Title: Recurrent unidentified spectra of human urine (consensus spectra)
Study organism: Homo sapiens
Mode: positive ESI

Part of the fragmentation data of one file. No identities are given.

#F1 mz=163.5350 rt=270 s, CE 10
94.041 | 65
95.045 | 3
101.017 | 90
102.020 | 2
103.013 | 2
120.045 | 100
121.048 | 7
122.027 | 3
126.013 | 10
141.034 | 5
142.043 | 9
144.992 | 7
147.022 | 6
156.059 | 3

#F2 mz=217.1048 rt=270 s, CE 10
217.105 | 100

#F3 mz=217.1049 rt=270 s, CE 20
217.105 | 100

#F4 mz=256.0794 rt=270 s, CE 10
112.037 | 9
256.079 | 100

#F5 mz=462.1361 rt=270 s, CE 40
112.051 | 100
113.035 | 2
141.018 | 1
154.061 | 80

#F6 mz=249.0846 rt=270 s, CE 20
116.964 | 2
130.979 | 19
134.974 | 1
148.990 | 11
152.032 | 3
175.005 | 3
179.000 | 5
193.123 | 1
203.000 | 6
205.016 | 10
208.029 | 2
221.011 | 26
226.039 | 2
249.085 | 100

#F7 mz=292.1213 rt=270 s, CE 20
76.021 | 3
77.005 | 63
94.031 | 100
134.059 | 2
135.080 | 3
163.075 | 4
176.070 | 3
181.085 | 3
218.081 | 11
225.008 | 3
246.076 | 11
248.092 | 7
256.100 | 8
292.121 | 6

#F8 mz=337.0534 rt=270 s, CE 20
83.086 | 3
161.021 | 24
181.011 | 19
199.021 | 100
201.931 | 3
204.991 | 15
205.016 | 6
221.118 | 3
247.192 | 2
265.049 | 31
276.978 | 2
283.060 | 42
301.072 | 6
337.055 | 11

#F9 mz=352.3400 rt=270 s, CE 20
75.026 | 23
91.058 | 19
93.037 | 37
105.073 | 11
119.089 | 9
176.071 | 10
177.990 | 11
231.074 | 20
272.021 | 14
281.022 | 16
311.055 | 9
312.015 | 11
329.324 | 100
352.340 | 20

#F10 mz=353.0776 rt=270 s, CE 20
93.037 | 5
177.066 | 29
177.102 | 10
249.055 | 87
267.065 | 100
268.025 | 33
281.022 | 8
285.077 | 4
286.036 | 6
293.043 | 3
293.057 | 4
309.087 | 6
311.055 | 16
329.323 | 8

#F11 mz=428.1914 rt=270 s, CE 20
100.049 | 17
100.074 | 20
152.069 | 36
179.946 | 20
207.941 | 20
223.937 | 18
223.999 | 16
233.957 | 18
235.936 | 11
251.932 | 14
311.953 | 54
337.969 | 51
410.180 | 33
428.191 | 100

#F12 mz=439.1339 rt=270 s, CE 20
114.055 | 100
132.045 | 9
150.055 | 8
263.089 | 2
278.056 | 2
283.060 | 5
291.014 | 11
295.048 | 11
301.071 | 2
305.031 | 3
309.027 | 4
376.071 | 2
421.093 | 12
439.133 | 6

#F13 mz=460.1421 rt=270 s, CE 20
178.225 | 1
216.087 | 2
227.103 | 2
231.074 | 1
233.070 | 2
234.074 | 2
234.098 | 4
284.111 | 96
344.043 | 1
359.068 | 1
380.062 | 1
416.090 | 1
442.157 | 2
460.143 | 100

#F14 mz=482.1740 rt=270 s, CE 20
70.065 | 3
137.046 | 3
178.227 | 2
213.123 | 6
249.042 | 8
249.085 | 3
256.079 | 100
270.108 | 2
288.127 | 3
306.137 | 11
310.177 | 13
334.027 | 7
349.150 | 3
367.162 | 4

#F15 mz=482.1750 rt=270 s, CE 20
70.065 | 3
121.075 | 2
125.130 | 2
196.864 | 3
212.954 | 2
213.124 | 3
249.043 | 10
249.085 | 3
256.080 | 100
306.137 | 10
310.176 | 6
402.046 | 3
406.000 | 3
464.151 | 3

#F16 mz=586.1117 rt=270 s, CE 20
152.070 | 2
224.000 | 100
225.003 | 6
266.011 | 4
277.026 | 4
319.037 | 3
382.022 | 76
383.023 | 8
400.033 | 10
410.079 | 29
411.082 | 4
485.998 | 3
487.996 | 3
586.114 | 2

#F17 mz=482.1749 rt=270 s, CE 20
112.037 | 2
213.124 | 2
249.085 | 3
256.079 | 100
306.137 | 2
310.177 | 4
367.162 | 1

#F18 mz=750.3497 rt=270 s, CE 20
129.103 | 19
163.818 | 4
195.113 | 4
258.145 | 24
275.172 | 25
329.181 | 4
401.203 | 29
404.214 | 25
430.080 | 4
454.763 | 5
472.242 | 21
547.272 | 100
547.320 | 5
591.761 | 4

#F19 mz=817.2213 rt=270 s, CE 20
130.050 | 15
177.033 | 10
208.061 | 14
226.072 | 17
238.071 | 84
241.083 | 12
249.085 | 13
256.082 | 31
274.092 | 100
348.086 | 52
376.064 | 11
451.096 | 25
517.107 | 11
526.128 | 80

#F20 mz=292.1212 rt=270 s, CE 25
76.021 | 4
77.005 | 100
94.032 | 87
134.059 | 6
135.080 | 5
163.075 | 6
176.070 | 7
206.997 | 4
218.081 | 18
224.000 | 5
225.008 | 8
246.076 | 8
248.091 | 6
256.100 | 4

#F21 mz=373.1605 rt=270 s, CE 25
114.066 | 10
121.028 | 23
122.032 | 10
152.070 | 100
153.074 | 9
196.034 | 30
196.097 | 12
196.133 | 8
197.038 | 25
221.003 | 15
222.007 | 9
283.123 | 16
327.113 | 36
373.155 | 11

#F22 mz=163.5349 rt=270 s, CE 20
66.046 | 3
84.960 | 3
94.041 | 70
95.045 | 4
101.017 | 89
102.020 | 2
115.020 | 3
120.044 | 100
121.048 | 6
126.013 | 7
128.028 | 4
142.043 | 19
147.022 | 4
156.059 | 7

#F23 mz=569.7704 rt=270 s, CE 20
75.044 | 3
89.087 | 3
111.084 | 3
171.064 | 3
189.087 | 11
227.103 | 11
249.085 | 4
292.283 | 3
375.224 | 3
393.148 | 4
425.986 | 3
454.796 | 3
510.020 | 3
569.771 | 100

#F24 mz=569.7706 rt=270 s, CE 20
75.044 | 6
137.045 | 4
178.228 | 5
189.087 | 9
204.087 | 4
227.103 | 20
249.084 | 3
251.077 | 5
310.072 | 4
320.096 | 16
369.438 | 3
423.145 | 3
525.315 | 3
569.771 | 100

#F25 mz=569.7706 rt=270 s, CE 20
101.861 | 3
159.165 | 1
189.087 | 11
197.789 | 3
227.102 | 5
249.084 | 4
302.362 | 1
306.973 | 2
327.105 | 3
393.148 | 4
458.008 | 2
544.383 | 2
566.447 | 3
569.771 | 100

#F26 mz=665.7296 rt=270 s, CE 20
137.046 | 9
249.085 | 7
275.135 | 7
403.194 | 9
404.239 | 7
472.102 | 8
473.134 | 31
474.139 | 8
491.144 | 10
634.713 | 9
643.717 | 25
656.724 | 16
657.224 | 9
665.729 | 100

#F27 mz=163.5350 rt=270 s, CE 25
66.046 | 6
79.018 | 5
84.960 | 4
94.041 | 76
95.045 | 4
101.017 | 91
115.020 | 6
120.044 | 100
121.048 | 7
126.013 | 6
128.028 | 7
142.043 | 24
147.022 | 3
156.059 | 8

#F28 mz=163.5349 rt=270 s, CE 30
58.995 | 6
66.046 | 10
79.018 | 13
84.960 | 5
94.041 | 81
95.045 | 5
101.017 | 95
115.020 | 8
120.044 | 100
121.048 | 6
126.013 | 6
128.028 | 9
142.043 | 29
156.059 | 7

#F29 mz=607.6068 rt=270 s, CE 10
60.006 | 6
178.229 | 8
269.007 | 6
304.847 | 6
309.849 | 6
321.249 | 6
499.570 | 10
503.989 | 6
553.587 | 6
564.947 | 7
576.231 | 6
585.489 | 6
590.286 | 6
607.605 | 100

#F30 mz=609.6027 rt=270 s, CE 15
96.132 | 4
154.028 | 4
175.119 | 4
217.082 | 10
243.857 | 4
245.077 | 23
287.953 | 4
316.114 | 8
423.669 | 4
492.442 | 4
512.233 | 4
551.325 | 4
551.497 | 4
609.602 | 100
